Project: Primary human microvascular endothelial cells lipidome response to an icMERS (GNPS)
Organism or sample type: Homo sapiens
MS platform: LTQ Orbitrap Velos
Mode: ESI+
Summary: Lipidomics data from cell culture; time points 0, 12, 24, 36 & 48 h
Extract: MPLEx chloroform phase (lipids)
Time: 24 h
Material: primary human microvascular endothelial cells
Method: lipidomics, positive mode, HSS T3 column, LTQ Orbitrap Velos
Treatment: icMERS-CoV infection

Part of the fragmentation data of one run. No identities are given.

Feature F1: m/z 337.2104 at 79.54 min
+++ (>30%)	319.3578
++ (5-30%)	330.9538	320.2543	310.2693	309.2064	301.2444	295.1631	291.2196	277.2928	257.2708	239.2769	238.2491	235.2509	223.2133	207.2206	196.2005	193.1811	151.1570	149.1791	137.1760	109.1241	100.1069

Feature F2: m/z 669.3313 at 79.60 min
+++ (>30%)	652.2896	552.6936	295.2918
++ (5-30%)	650.6105	611.2871	340.0653	277.3185
+ (<5%)	609.4353	551.6722	535.0277	312.3309	295.8925	181.1929	151.0789

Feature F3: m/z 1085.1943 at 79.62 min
+++ (>30%)	1068.3395	1067.2634
++ (5-30%)	1051.3998	1050.0963	1025.3868	605.6779
+ (<5%)	1069.2253	1055.1733	1053.3030	1011.0800	998.0870	972.0634	895.6152	849.1761	843.0241	657.5768	633.6309	616.8342	532.6710	518.5504	367.2585	227.0868

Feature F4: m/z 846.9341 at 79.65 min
+++ (>30%)	846.9342	356.3877	184.0728
++ (5-30%)	828.9219	590.6567	534.5938	338.3763	300.3233
+ (<5%)	829.9214	594.6469	591.6663	465.9886	352.3938	296.3326

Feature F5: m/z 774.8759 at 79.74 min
+++ (>30%)	774.8762
+ (<5%)	775.3582	775.2928	775.2271	775.1619	775.0956	774.6375	774.5743	774.5118	774.4459

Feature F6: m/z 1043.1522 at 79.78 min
+++ (>30%)	1026.3157	1025.4512
++ (5-30%)	858.2844	829.9976	798.8469	744.0960	715.8699	687.4800	577.6379	267.2941
+ (<5%)	1034.7698	1008.2673	999.4357	981.1465	834.8577	731.2522	717.0495	678.7550	517.5408	482.4345	428.4907	266.2198

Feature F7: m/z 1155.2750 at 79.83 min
+++ (>30%)	1138.1443	1137.2987	959.0987
++ (5-30%)	1146.6991	1138.7958	1135.4729	1119.2023	1110.0710	1066.0458	1056.5500	954.9191	900.0352	812.9384	802.5574	700.6016	646.7728	593.6980	268.3175
+ (<5%)	550.7283

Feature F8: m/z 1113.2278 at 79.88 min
+++ (>30%)	1096.2529	1095.3730
++ (5-30%)	1094.3154
+ (<5%)	1107.4854	1078.2803	1069.3489	1067.3969	1035.7644	1015.1993	978.2551	910.3586	856.8644	389.8475	337.2541	295.3396	281.3513	267.3289	253.2946

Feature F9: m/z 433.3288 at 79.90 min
+++ (>30%)	293.2242	289.0994	275.0911	141.0883	127.0926
++ (5-30%)	416.1377	323.0357	320.9570	307.3076	149.0966	99.1300
+ (<5%)	415.1192	389.3560	375.1615	373.1281

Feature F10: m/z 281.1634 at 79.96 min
+++ (>30%)	207.0989	206.1311
++ (5-30%)	263.3028	245.1778	151.1211	150.0876	149.0188
+ (<5%)	246.2084	179.2207

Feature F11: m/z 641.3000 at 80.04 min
+++ (>30%)	624.2582	267.2347
++ (5-30%)	623.2062	524.7869	340.0508
+ (<5%)	624.9727	607.3900	605.6158

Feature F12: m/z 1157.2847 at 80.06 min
+++ (>30%)	1140.3433	818.8451
++ (5-30%)	1139.3381	1135.1577	1134.3342	1105.2966	1098.5295	1086.3969	1083.1130	1047.2834	1000.0336	974.0222	905.9036	904.1497	901.0629	849.3309	817.0833	769.7648	761.9268	749.5013	582.6610	464.4927

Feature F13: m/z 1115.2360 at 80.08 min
+++ (>30%)	1098.3627	1097.3179
++ (5-30%)	1109.4370	1083.0576	1080.4720	1026.6404	923.2708	890.2979
+ (<5%)	1108.5454	1088.3862	1056.3057	1030.7970	1005.7451	915.6687	879.7283	746.6259	665.9695	534.6228	533.6082	447.3649	420.3976	283.2946

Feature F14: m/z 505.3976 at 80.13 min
+++ (>30%)	497.5609	487.3944
++ (5-30%)	496.8434	490.0389	488.9709	488.3558	476.7134	462.2223	448.3800	447.2459	446.3825	445.1263	434.2093	395.2665	393.4204	317.2369	298.1640	266.1685	255.0040	163.1867	160.1665	108.9698

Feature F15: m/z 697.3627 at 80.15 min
+++ (>30%)	680.4760	679.8339	580.8309	323.3509
++ (5-30%)	639.4263	552.7557	340.0752	311.2454
+ (<5%)	688.5647	681.2822	637.4562	625.4697	599.4984	591.7945	566.9470	509.7726	495.2207	441.3881	329.2877	309.2860	270.3045	137.1168

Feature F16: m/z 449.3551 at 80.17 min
+++ (>30%)	309.2206	291.1349	290.1860	289.0453	99.0665
++ (5-30%)	432.4056	431.4818	413.4966	379.4357	308.2838	150.0503	149.0091	143.1561
+ (<5%)	393.1711	390.4753	389.3348	321.1857	277.1681	276.1880	225.1908

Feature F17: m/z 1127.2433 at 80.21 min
+++ (>30%)	1110.3955	1109.4540
++ (5-30%)	1111.7156	1092.4183	1080.2755	1068.3293	1029.2650	950.6763	948.0945	909.8698	889.1705	799.9601	717.6751	648.0143	628.9066	620.6723	617.5297	565.6613	486.4807	349.8867	335.3392	280.1268

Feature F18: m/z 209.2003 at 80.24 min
+++ (>30%)	191.0475	167.0279	149.0678

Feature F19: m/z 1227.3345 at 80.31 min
+++ (>30%)	1210.4263
++ (5-30%)	1209.8096
+ (<5%)	1192.4448	1174.3365

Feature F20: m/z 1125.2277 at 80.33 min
+++ (>30%)	1108.4304	1107.4747
++ (5-30%)	1109.1246	1090.4089	1041.1890	1011.3116	990.9325	957.2939	912.2399	776.3451	734.0450	618.3292	604.6920
+ (<5%)	1089.5135	1087.3044	1051.1930	1007.1339	1006.1390	964.2858	955.1090	801.0050	362.2522

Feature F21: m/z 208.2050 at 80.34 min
+++ (>30%)	191.1409	167.1268	149.0399	139.1771
++ (5-30%)	131.1559

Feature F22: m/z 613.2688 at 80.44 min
+++ (>30%)	596.1420
++ (5-30%)	597.1733	594.6554	553.0620	539.1953	358.1655	357.1383	356.1061	339.9193	239.2043
+ (<5%)	605.0679	603.5938	592.7825	586.4050	578.4809	555.5930	540.6641	478.4234	359.1158	314.1892	313.3428	297.0408

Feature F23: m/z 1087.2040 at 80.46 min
+++ (>30%)	1070.4357	1069.3826	1001.8898	955.9951	898.8004	801.0291	568.7238
++ (5-30%)	1079.6306	1053.3446	1050.7946	1043.2444	977.3816	952.0670	915.7977	867.7145	835.7920	834.7131	832.1816	576.6406	543.5771	356.3869	302.9189

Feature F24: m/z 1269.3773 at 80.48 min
+++ (>30%)	1253.4205
++ (5-30%)	1252.4336
+ (<5%)	1217.3502	1196.6062	1017.9733	891.9747	595.8959

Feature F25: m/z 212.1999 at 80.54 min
+++ (>30%)	194.1955	72.1039
++ (5-30%)	195.2435	184.0853	183.1499	169.0731	154.1876	137.1423	124.1653	114.1408	58.0698
+ (<5%)	171.1884	109.1073	72.8826	68.9310

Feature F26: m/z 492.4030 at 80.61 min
+++ (>30%)	492.3958	475.2959	447.2444
++ (5-30%)	484.0042	476.4333	474.3011	463.5190	449.2582	434.4500	433.3487	432.4164	405.4319	331.1833	237.2289	223.2204
+ (<5%)	428.6892	414.3589	393.2065	380.2480	200.2169	171.0079	139.1497

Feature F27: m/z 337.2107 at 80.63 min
+++ (>30%)	320.3766	319.2971	277.2277
++ (5-30%)	293.9438	249.1706	241.2866	237.1515	221.2747	205.0198	191.0218	173.2005	163.1529	109.0943	101.0775
+ (<5%)	309.8384	267.1957	263.2974	94.9647

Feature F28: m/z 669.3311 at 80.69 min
+++ (>30%)	652.4325	651.7391	552.7084	340.1251	295.2103
++ (5-30%)	650.7203	277.2378
+ (<5%)	658.1678	611.2294	609.8210	468.3687	367.2212	283.3496	125.1492

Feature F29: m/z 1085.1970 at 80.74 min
+++ (>30%)	1068.3040	1067.1494
++ (5-30%)	1052.5587	1051.3781	1050.2920	1049.1672	1038.9066	1025.9651	1010.0189	1000.3929	969.0648	881.1321	832.8605	822.9550
+ (<5%)	980.2455	885.4647	851.6929	816.1296	801.9777	786.6584	777.0367	547.5155

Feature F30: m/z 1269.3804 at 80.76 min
+++ (>30%)	1252.4779
++ (5-30%)	1251.5934
+ (<5%)	1234.5985

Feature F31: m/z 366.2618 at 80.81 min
+++ (>30%)	349.2076	348.3817	322.3098	309.0987	308.0960
++ (5-30%)	340.2386	330.7723	326.3644	293.8486	282.3403	279.1774	268.2787	208.1102	127.1137	108.0846
+ (<5%)	349.9188	339.3518	328.2951	277.1996	199.9771	192.1662	82.0450

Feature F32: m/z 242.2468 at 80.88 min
+++ (>30%)	181.9420	143.1892
++ (5-30%)	225.1418	224.2144	214.1638	200.1425	197.2323	196.2187	183.1155	101.1121
+ (<5%)	220.1714	210.2700	186.9774	185.2086	172.2153	169.9664	141.1767	135.0396	125.0433	96.0533

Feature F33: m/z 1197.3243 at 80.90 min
+++ (>30%)	1180.4116	1178.7900	1165.4453	1138.7767	1137.2939	1135.4487	1109.6791	941.7551	929.2969	914.8480	873.1181	843.1270	830.2621	822.6940
++ (5-30%)	1162.4092	1155.3201	1117.2881	1112.6130	1064.5208	970.0858	701.6645	621.7338

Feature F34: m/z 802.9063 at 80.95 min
+++ (>30%)	802.9083
+ (<5%)	184.0731

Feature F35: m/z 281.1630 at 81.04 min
+++ (>30%)	151.0276	150.0263	149.0231
++ (5-30%)	128.9290

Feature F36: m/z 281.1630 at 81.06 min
+++ (>30%)	207.1515	206.0783
++ (5-30%)	264.2900	263.3303	205.1259	151.0907	150.0868	149.1004
+ (<5%)	265.2481	245.1289	239.2060	224.2658	221.1047	182.1357	181.2345

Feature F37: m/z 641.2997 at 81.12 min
+++ (>30%)	624.3401	267.2161
++ (5-30%)	623.5290	524.6334	510.5657	340.0473
+ (<5%)	613.0210	583.2608	580.4113	578.7813	459.4796	355.4081	349.2136	307.2928	283.2891	179.0406

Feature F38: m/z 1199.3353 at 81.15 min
+++ (>30%)	1182.5272	1181.6012	1108.3354
++ (5-30%)	1164.5770	1161.0997	1159.6145	1157.4323	1153.7006	1140.5334	1120.2192	1118.5988	1114.0123	1102.1392	1093.9341	1076.5060	945.1716	898.1432	837.6851	568.7880	536.9194	338.7669	328.3903

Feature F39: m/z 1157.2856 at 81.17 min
+++ (>30%)	1140.0175	1127.3254	1114.9424	887.0946
++ (5-30%)	1139.0861	1131.8862	1117.5083	1097.6727	1070.9324	1044.8506	956.5443	954.2587	928.1024	915.5008	905.7619	766.8698	517.7573

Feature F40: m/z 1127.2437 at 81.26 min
+++ (>30%)	1110.3948	1109.3966
++ (5-30%)	1093.3567	1092.4834	1067.4637	1013.2200	970.1807	799.8929	566.7681	381.2856
+ (<5%)	1083.2451	1070.5055	1023.0244	1014.2695	1009.2682	997.0212	972.5151	843.4258	774.0338	748.1841	524.6744	426.4385

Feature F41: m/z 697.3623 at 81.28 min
+++ (>30%)	680.3823	580.7230	323.3652
++ (5-30%)	679.6890	679.0360	678.1790	552.6235	340.0010	305.2735
+ (<5%)	666.4733	662.5684	639.6353	638.6492	618.5033	617.5392	607.4147	594.8859	581.4758	503.3710	340.9022	321.3708	249.2021

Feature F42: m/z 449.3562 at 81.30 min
+++ (>30%)	309.2586	308.2186	291.1164	290.1794	289.1671	141.1573
++ (5-30%)	431.3610	391.2579	307.1682	288.2996	150.0587	149.1266	86.1193
+ (<5%)	434.0587	433.1910	432.2244	389.3625	321.3622	291.8680	281.1048	279.2672	169.0269

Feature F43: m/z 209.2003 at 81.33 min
+++ (>30%)	191.0222	167.0086	149.0102
++ (5-30%)	182.2337	139.1557
+ (<5%)	189.9977

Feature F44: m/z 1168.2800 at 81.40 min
+++ (>30%)	1152.3013	1151.6198	1117.2875	1109.3016	1067.4319	1056.3547	745.6757	340.2981	300.3563
++ (5-30%)	1162.6486	1159.6703	1153.1985	1141.3724	1114.1676	1081.7672	1000.9349	957.9114	906.9594	887.0202	883.0106	733.7347	537.3156

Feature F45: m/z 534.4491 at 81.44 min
+++ (>30%)	474.8690
++ (5-30%)	492.8858	475.8699	415.8559	372.8395	347.9218	288.9071	185.1417	158.0386

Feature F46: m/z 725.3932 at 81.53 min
+++ (>30%)	708.1304	608.6995	364.3156	351.3989
++ (5-30%)	708.8693	706.8363	690.4490	666.6278	652.1507	627.6201	594.7791	580.7957	365.3165	362.3354	339.9874	333.3181
+ (<5%)	667.5839	609.3000	605.5912	561.6699	487.4134	465.7041

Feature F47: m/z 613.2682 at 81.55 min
+++ (>30%)	596.1187
++ (5-30%)	594.5521	555.3486	553.5130	358.2115	357.0929	340.0994	239.2723
+ (<5%)	604.9518	557.5704	511.4731	496.6016	437.3717	422.6746	421.1209	399.0718	387.1296	356.1195	355.0277	311.3647	268.0986	264.3159

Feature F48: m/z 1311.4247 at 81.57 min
+++ (>30%)	1294.5194
++ (5-30%)	1293.6809	1258.4160
+ (<5%)	1303.3219	1266.2461	1252.3357	1240.0071	1205.6301	1141.5735	976.1382	849.9869	694.7095	619.7748	568.5618

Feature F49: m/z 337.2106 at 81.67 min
+++ (>30%)	319.3796
++ (5-30%)	307.7090	301.2903	295.1361	281.2538	279.9074	277.1978	261.2313	245.1122	237.0681	224.8657	224.2277	175.0753	161.1300	137.0350	123.1639
+ (<5%)	292.1686	291.3177	214.2549	181.1935	150.9342	93.1049

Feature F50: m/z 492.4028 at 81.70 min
+++ (>30%)	474.3816	447.3979
++ (5-30%)	484.3831	483.4008	475.4153	465.6802	450.8270	434.3418	433.4014	432.4443	418.3508	406.0165	354.3145	349.0884	345.3464	326.7567	300.2562	283.2005	277.0238	270.2094	264.1218	224.0770

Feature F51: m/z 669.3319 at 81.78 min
+++ (>30%)	652.4222	552.7936	295.2758
++ (5-30%)	651.8133	651.1458	340.0963	277.2934
+ (<5%)	632.9357	611.3765	609.4045	570.4200	550.9100	538.7265	311.7112

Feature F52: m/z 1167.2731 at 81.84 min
+++ (>30%)	1150.4589	1149.3674
++ (5-30%)	1137.3165	1132.2845	1119.3693	1117.4923	1108.5507	1106.7104	1070.1915	1020.1104	1010.3749	954.4880	912.2473	832.8195	831.8596
+ (<5%)	1097.7549

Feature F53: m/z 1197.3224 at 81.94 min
+++ (>30%)	1181.6111	1180.2574	1152.5638	1092.1818	1035.6042	898.0107	602.2841	352.4039
++ (5-30%)	1154.2351	1143.0437	1077.5110	1037.0867	985.9993	954.0842	923.1639	789.1702

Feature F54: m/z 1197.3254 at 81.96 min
+++ (>30%)	1180.5089	1140.4219	1097.9735	323.0399
++ (5-30%)	1179.7148	1161.2015	1078.2477	1060.4089	1034.5815	1027.4082	967.7639	944.4723	941.5148	932.7013	816.6386	729.9438	610.0561	603.8409	575.8552	515.9281	282.3086	254.2312

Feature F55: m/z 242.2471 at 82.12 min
+++ (>30%)	184.1804	182.0150	143.1648
++ (5-30%)	224.1844	215.1895	214.2164	200.1270	196.1807	183.1016	151.0889	101.1346
+ (<5%)	222.9633	222.2733	197.2498	184.9399	172.0604	156.1194

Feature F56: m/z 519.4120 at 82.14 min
+++ (>30%)	519.4140	502.5715	501.4565	461.4650
++ (5-30%)	513.6715	510.4437	503.4595	484.2736	459.2947	431.4672	425.2886	422.3176	405.4861	365.3911	349.2734	281.1830	264.2850	253.0493	250.2408	209.1450	199.1215	179.1560

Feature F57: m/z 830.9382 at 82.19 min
+++ (>30%)	830.9396
+ (<5%)	184.0731

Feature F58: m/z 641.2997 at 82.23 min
+++ (>30%)	624.3647	623.6391	267.3130
++ (5-30%)	621.9728	585.5446	524.6038	340.0824
+ (<5%)	583.4313	567.4637	543.8444	495.4162	483.1547	368.2730	367.2474	326.3909	249.3047	125.1333

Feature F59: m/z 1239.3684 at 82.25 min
+++ (>30%)	1221.7581	986.8525
++ (5-30%)	1222.5248	1220.7029	1210.3398	1205.7424	1204.4253	1189.1431	1186.4023	1185.4702	1180.1139	1179.0535	1045.0424	1042.6678	971.1775	936.2086	882.9149	715.7772	567.5668	519.1898	356.4095	341.4073

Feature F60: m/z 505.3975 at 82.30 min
+++ (>30%)	497.5666	496.7933	488.5126	487.5343	445.4027	379.3601
++ (5-30%)	472.3573	469.5542	461.6904	448.0067	447.1609	446.0605	406.3415	392.4196	381.2844	309.3725	281.0735	277.1056	263.3153	252.9769	151.1247	139.1267
